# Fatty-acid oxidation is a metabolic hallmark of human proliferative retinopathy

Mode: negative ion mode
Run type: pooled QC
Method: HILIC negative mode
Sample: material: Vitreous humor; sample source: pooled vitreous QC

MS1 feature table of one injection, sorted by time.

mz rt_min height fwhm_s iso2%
194.057 9.94 2.3e5 68 -
272.883 9.94 1.9e5 63 -
211.065 9.94 2.8e5 91 -
105.019 9.96 6.5e5 8 -
155.947 9.96 8.6e5 4 -
176.043 9.96 7.0e5 53 -
116.929 9.96 5.1e5 9 -
196.994 9.96 3.0e5 73 -
142.020 9.97 2.1e5 4 -
111.009 9.98 5.1e5 13 -
254.961 10.00 2.8e5 172 -
76.970 10.01 1.5e6 1 -
115.004 10.02 2.7e5 8 -
89.024 10.04 1.4e6 1 -
173.009 10.04 1.1e6 7 -
172.950 10.04 4.0e5 12 -
142.020 10.06 2.4e5 3 -
116.929 10.06 5.3e5 7 -
212.067 10.07 1.5e5 2 -
76.970 10.08 1.6e6 3 -
246.940 10.09 2.3e5 62 -
89.024 10.11 1.7e6 3 -
103.004 10.11 1.6e5 39 -
89.024 10.12 1.6e6 2 -
285.047 10.12 6.7e5 99 -
76.970 10.14 1.5e6 2 -
156.991 10.14 1.5e5 39 -
105.019 10.16 5.4e5 1 -
135.030 10.17 2.0e5 8 -
105.019 10.17 5.6e5 2 -
115.004 10.17 2.6e5 7 -
116.929 10.18 4.7e5 14 -
136.991 10.18 3.4e5 22 -
89.024 10.19 1.5e6 5 -
172.951 10.19 3.8e5 7 -
142.020 10.19 2.2e5 5 -
212.067 10.19 1.7e5 9 -
410.585 10.19 1.4e5 2 -
105.019 10.20 5.5e5 2 -
132.996 10.20 1.6e5 37 -
172.951 10.21 4.0e5 5 -
88.988 10.22 1.4e5 36 -
173.009 10.23 1.0e6 6 -
105.019 10.23 5.8e5 4 -
135.030 10.23 1.9e5 30 -
142.020 10.23 2.1e5 2 -
173.009 10.25 9.3e5 6 -
172.964 10.27 4.2e5 24 -
105.019 10.28 5.8e5 4 -
117.019 10.28 2.3e5 24 -
172.952 10.29 3.5e5 3 -
76.970 10.30 1.7e6 2 -
89.024 10.30 1.6e6 2 -
103.004 10.30 1.3e5 37 -
212.085 10.32 1.9e5 21 -
89.024 10.32 1.3e6 2 -
243.034 10.33 1.3e5 3 -
76.970 10.33 1.6e6 1 -
172.950 10.33 4.1e5 10 -
172.951 10.33 3.9e5 6 -
173.009 10.35 9.2e5 9 -
108.996 10.37 2.9e5 30 -
212.067 10.37 1.7e5 2 -
76.970 10.41 1.7e6 2 -
116.929 10.41 4.6e5 54 -
115.004 10.41 2.6e5 37 -
142.020 10.41 2.4e5 11 -
234.976 10.41 2.0e5 285 -
89.024 10.42 1.4e6 4 -
155.947 10.42 9.3e5 92 -
172.951 10.42 4.3e5 6 -
105.019 10.43 5.3e5 4 -
172.951 10.46 3.7e5 6 -
214.082 10.46 1.6e5 10 -
76.970 10.48 1.7e6 5 -
95.980 10.48 5.0e5 21 -
119.530 10.50 1.4e5 4 -
163.520 10.50 1.4e5 4 -
328.047 10.50 9.3e5 6 5
173.009 10.50 8.6e5 14 -
136.991 10.50 3.6e5 18 -
141.525 10.50 1.4e5 5 -
76.970 10.51 1.7e6 2 -
172.951 10.51 3.6e5 6 -
105.019 10.52 4.7e5 4 -
172.966 10.52 4.2e5 63 -
212.086 10.52 1.9e5 16 -
89.024 10.53 1.4e6 2 -
105.019 10.55 4.8e5 3 -
175.954 10.55 2.6e5 277 -
212.065 10.55 1.9e5 19 -
225.080 10.55 1.4e5 87 -
172.951 10.55 4.3e5 6 -
212.067 10.55 1.8e5 6 -
96.977 10.56 3.3e5 202 -
291.021 10.58 1.6e5 134 -
105.019 10.59 4.5e5 1 -
142.020 10.62 1.7e5 5 -
89.024 10.63 1.4e6 8 -
117.019 10.63 2.0e5 41 -
173.961 10.63 2.0e5 124 -
105.019 10.63 4.6e5 5 -
299.056 10.63 1.5e5 7 -
76.970 10.64 1.7e6 3 -
172.951 10.66 4.2e5 5 -
172.951 10.69 3.7e5 3 -
172.951 10.70 3.7e5 4 -
329.050 10.70 1.4e5 4 -
328.047 10.71 5.9e5 7 -
89.025 10.73 9.8e5 2 -
156.952 10.76 1.4e5 122 -
156.944 10.76 6.4e5 164 -
105.019 10.76 4.3e5 11 -
111.009 10.76 1.6e5 11 -
172.950 10.77 4.6e5 7 -
89.024 10.78 1.2e6 3 -
173.009 10.78 7.9e5 7 -
132.996 10.81 1.4e5 52 -
212.067 10.83 1.5e5 3 -
89.024 10.83 1.4e6 2 -
173.009 10.85 7.3e5 42 -
212.065 10.87 1.8e5 39 -
172.950 10.88 3.9e5 5 -
212.067 10.89 1.3e5 3 -
320.063 10.89 1.5e5 5 -
89.024 10.91 1.4e6 7 -
234.922 10.92 1.6e6 264 -
105.019 10.93 4.4e5 13 -
89.024 10.97 1.3e6 2 -
172.952 10.97 4.3e5 9 -
76.970 10.99 1.7e6 3 -
76.970 11.01 1.6e6 2 -
95.980 11.04 5.4e5 34 -
136.991 11.04 3.7e5 20 -
89.024 11.06 1.3e6 3 -
212.067 11.07 1.8e5 5 -
136.991 11.08 3.7e5 12 -
172.951 11.08 4.0e5 3 -
105.019 11.09 3.2e5 2 -
88.988 11.09 1.5e5 70 -
95.980 11.12 5.2e5 9 -
212.085 11.12 1.9e5 32 -
115.004 11.13 1.9e5 30 -
212.067 11.13 1.7e5 8 -
172.952 11.14 4.5e5 3 -
174.962 11.14 9.0e5 310 -
89.024 11.16 1.2e6 1 -
157.124 11.17 1.5e5 33 -
89.024 11.21 1.1e6 3 -
76.970 11.22 1.7e6 2 -
214.969 11.23 2.2e5 179 -
172.952 11.24 3.9e5 4 -
105.019 11.25 3.4e5 20 -
172.950 11.25 4.0e5 11 -
89.024 11.28 1.2e6 6 -
136.991 11.28 3.6e5 6 -
76.970 11.29 1.6e6 2 -
232.934 11.30 1.3e5 47 -
95.980 11.30 4.9e5 7 -
76.970 11.31 1.6e6 1 -
293.945 11.31 3.8e5 246 -
76.970 11.34 1.7e6 3 -
247.041 11.34 3.0e5 142 -
116.929 11.35 3.7e5 7 -
89.024 11.36 9.7e5 2 -
172.951 11.36 3.8e5 4 -
212.065 11.36 1.5e5 7 -
212.086 11.40 1.8e5 24 -
115.004 11.40 1.6e5 3 -
76.970 11.41 1.7e6 1 -
172.951 11.41 3.8e5 6 -
95.980 11.41 4.9e5 11 -
136.991 11.41 3.5e5 8 -
294.943 11.41 2.6e5 241 -
258.921 11.41 1.4e5 89 -
172.966 11.42 4.5e5 89 -
76.970 11.43 1.7e6 2 -
172.951 11.44 4.2e5 9 -
212.065 11.44 1.5e5 9 -
89.024 11.44 1.1e6 3 -
314.929 11.46 1.4e5 183 -
76.970 11.46 1.6e6 2 -
105.019 11.48 2.4e5 3 -
76.970 11.49 1.5e6 1 -
115.004 11.49 1.5e5 52 -
76.970 11.50 1.6e6 1 -
76.970 11.52 1.5e6 1 -
89.024 11.52 1.2e6 4 -
233.978 11.52 2.7e5 293 -
105.019 11.52 2.5e5 2 -
172.951 11.54 4.4e5 11 -
76.970 11.54 1.4e6 1 -
89.024 11.55 9.8e5 1 -
172.952 11.56 2.9e5 2 -
95.980 11.57 4.7e5 3 -
76.970 11.58 1.6e6 8 -
155.947 11.60 7.8e5 12 -
116.929 11.61 3.6e5 30 -
235.921 11.63 1.9e5 212 -
95.980 11.63 4.7e5 17 -
172.950 11.63 4.0e5 9 -
172.952 11.64 3.8e5 4 -
212.067 11.64 1.4e5 4 -
157.123 11.66 1.3e5 16 -
234.929 11.67 2.9e5 245 -
76.970 11.69 1.6e6 2 -
89.024 11.70 1.3e6 4 -
157.124 11.70 1.4e5 35 -
76.970 11.71 1.5e6 2 -
76.970 11.76 1.6e6 3 -
187.046 11.77 6.5e5 10 -
172.950 11.77 4.2e5 9 -
209.543 11.77 2.2e5 8 -
249.038 11.77 1.3e5 28 -
165.051 11.78 4.2e5 10 -
209.041 11.79 8.9e5 10 -
412.825 11.80 2.6e5 151 -
420.092 11.81 4.3e5 10 -
508.813 11.81 3.6e5 140 -
136.991 11.83 3.6e5 5 -
76.970 11.85 1.6e6 5 -
172.951 11.85 3.8e5 6 -
89.024 11.86 1.2e6 4 -
294.889 11.86 9.0e5 207 -
155.947 11.86 8.8e5 9 -
372.866 11.86 5.7e5 169 -
336.899 11.86 5.3e5 164 -
286.912 11.86 2.8e5 170 -
353.858 11.86 1.6e5 149 -
312.899 11.86 8.3e5 188 -
172.951 11.87 4.1e5 5 -
136.991 11.89 3.4e5 24 -
172.951 11.89 3.3e5 7 -
89.024 11.89 1.1e6 1 -
76.970 11.90 1.6e6 2 -
212.086 11.90 1.6e5 31 -
155.947 11.92 7.9e5 20 -
208.935 11.93 4.3e5 239 -
172.952 11.93 3.4e5 2 -
76.970 11.93 1.6e6 2 -
95.980 11.93 4.7e5 6 -
76.970 11.96 1.6e6 1 -
352.858 11.96 5.8e5 171 -
76.970 11.99 1.5e6 1 -
371.869 11.99 7.8e5 172 -
172.950 11.99 3.5e5 4 -
76.970 12.00 1.5e6 1 -
89.024 12.00 8.9e5 2 -
210.932 12.01 1.8e5 210 -
76.970 12.05 1.5e6 3 -
95.980 12.06 5.2e5 6 -
89.025 12.09 1.0e6 1 -
172.952 12.09 3.4e5 5 -
76.970 12.11 1.6e6 6 -
335.902 12.11 1.6e5 46 -
212.065 12.11 1.5e5 27 -
89.024 12.12 9.4e5 7 -
172.950 12.12 3.7e5 10 -
161.046 12.13 1.6e5 3 -
89.024 12.16 8.9e5 2 -
172.952 12.18 3.5e5 6 -
89.024 12.19 9.4e5 1 -
76.970 12.20 1.6e6 4 -
132.996 12.22 1.3e5 32 -
76.970 12.22 1.5e6 2 -
187.548 12.22 1.6e5 10 -
419.089 12.23 1.5e6 16 5
165.051 12.23 3.9e5 16 -
172.950 12.23 3.5e5 11 -
172.968 12.23 3.2e5 4 -
89.024 12.24 9.6e5 3 -
550.768 12.24 2.0e5 131 -
76.970 12.25 1.5e6 3 -
187.046 12.27 5.6e5 15 -
172.951 12.27 3.3e5 4 -
212.065 12.27 1.4e5 14 -
89.024 12.28 1.0e6 5 -
209.041 12.30 8.7e5 15 -
172.951 12.31 3.4e5 8 -
76.970 12.33 1.5e6 3 -
89.024 12.33 1.1e6 2 -
136.991 12.33 3.7e5 8 -
76.970 12.35 1.6e6 1 -
295.888 12.35 1.6e5 96 -
119.017 12.35 1.5e5 3 -
89.024 12.36 7.6e5 2 -
76.970 12.39 1.6e6 5 -
172.951 12.39 3.2e5 3 -
155.947 12.43 7.5e5 11 -
156.944 12.43 4.9e5 54 -
172.951 12.44 4.2e5 5 -
212.065 12.44 1.4e5 12 -
232.913 12.44 1.4e5 253 -
76.970 12.44 1.6e6 2 -
155.947 12.44 7.4e5 7 -
212.086 12.47 1.6e5 59 -
76.970 12.49 1.5e6 2 -
89.024 12.49 9.8e5 2 -
172.951 12.51 3.8e5 7 -
89.024 12.52 9.4e5 1 -
76.970 12.56 1.6e6 3 -
172.951 12.56 3.3e5 6 -
142.017 12.56 4.6e5 2 -
120.022 12.57 1.2e6 2 -
76.970 12.57 1.5e6 1 -
89.024 12.59 1.1e6 4 -
120.523 12.59 3.4e5 2 -
76.970 12.59 1.4e6 1 -
164.513 12.59 2.6e5 2 -
172.951 12.61 3.7e5 7 -
155.947 12.61 7.1e5 14 -
95.980 12.61 4.9e5 56 -
142.518 12.61 4.7e5 2 -
76.970 12.62 1.5e6 3 -
293.891 12.62 1.3e6 200 -
311.902 12.62 1.1e6 203 -
430.836 12.62 9.1e5 153 -
509.812 12.62 1.4e5 125 -
115.004 12.62 1.4e5 34 -
396.866 12.63 1.5e5 45 -
172.950 12.65 3.9e5 8 -
89.024 12.67 7.5e5 1 -
172.951 12.67 3.1e5 4 -
142.518 12.68 1.3e6 4 -
142.518 12.70 1.4e6 4 -
164.513 12.70 1.3e6 8 -
136.991 12.70 3.5e5 34 -
285.040 12.70 1.6e5 4 -
89.024 12.70 1.0e6 1 -
196.053 12.71 1.6e6 8 -
432.832 12.71 2.1e5 141 -
490.802 12.73 2.7e5 149 -
120.523 12.77 1.1e6 3 -
76.970 12.80 1.4e6 4 -
165.051 12.81 1.4e5 9 -
89.024 12.82 1.1e6 1 -
172.950 12.83 3.5e5 5 -
213.707 12.83 1.3e5 3 -
142.017 12.84 9.4e5 4 -
172.951 12.84 3.3e5 7 -
120.022 12.86 1.6e6 4 -
155.947 12.86 7.1e5 23 -
120.523 12.88 1.7e5 11 -
156.001 12.88 2.2e5 215 -
172.950 12.90 3.3e5 8 -
119.017 12.92 1.7e5 28 -
89.024 12.94 1.1e6 6 -
172.951 12.94 3.1e5 6 -
161.046 12.94 1.7e5 2 -
76.970 12.94 1.5e6 2 -
76.970 12.97 1.3e6 2 -
142.017 12.97 4.1e5 3 -
89.024 13.02 1.1e6 4 -
172.950 13.02 3.5e5 11 -
136.991 13.02 3.5e5 15 -
142.017 13.03 3.6e5 2 -
76.970 13.03 1.5e6 4 -
161.046 13.03 2.3e5 1 -
89.024 13.04 1.1e6 4 -
313.898 13.04 1.4e5 126 -
120.022 13.05 5.8e5 3 -
431.835 13.05 3.0e5 154 -
448.846 13.05 2.3e5 152 -
89.024 13.05 1.0e6 1 -
390.965 13.05 2.3e5 156 -
120.022 13.10 5.3e5 5 -
212.067 13.10 1.3e5 6 -
76.970 13.11 1.4e6 3 -
89.024 13.12 1.1e6 2 -
172.952 13.15 3.2e5 4 -
120.022 13.19 4.0e5 2 -
172.951 13.19 3.4e5 9 -
95.980 13.20 3.9e5 3 -
212.085 13.20 1.3e5 5 -
89.024 13.21 1.1e6 3 -
95.980 13.22 4.3e5 2 -
76.970 13.23 1.4e6 2 -
120.022 13.23 4.2e5 3 -
212.084 13.23 1.3e5 8 -
172.950 13.25 3.4e5 4 -
142.017 13.25 2.2e5 13 -
136.991 13.25 3.5e5 6 -
76.970 13.26 1.3e6 2 -
95.980 13.26 4.0e5 9 -
120.022 13.28 2.9e5 1 -
120.022 13.29 3.0e5 5 -
172.950 13.31 3.5e5 11 -
76.970 13.32 1.5e6 3 -
172.952 13.32 3.2e5 4 -
161.046 13.32 1.9e5 2 -
88.988 13.32 1.3e5 40 -
117.019 13.33 1.8e5 17 -
89.024 13.37 1.0e6 3 -
136.991 13.39 3.5e5 8 -
172.951 13.40 3.4e5 4 -
120.022 13.40 2.9e5 17 -
76.970 13.40 1.3e6 2 -
89.024 13.41 1.1e6 1 -
76.970 13.41 1.4e6 2 -
76.970 13.45 1.3e6 2 -
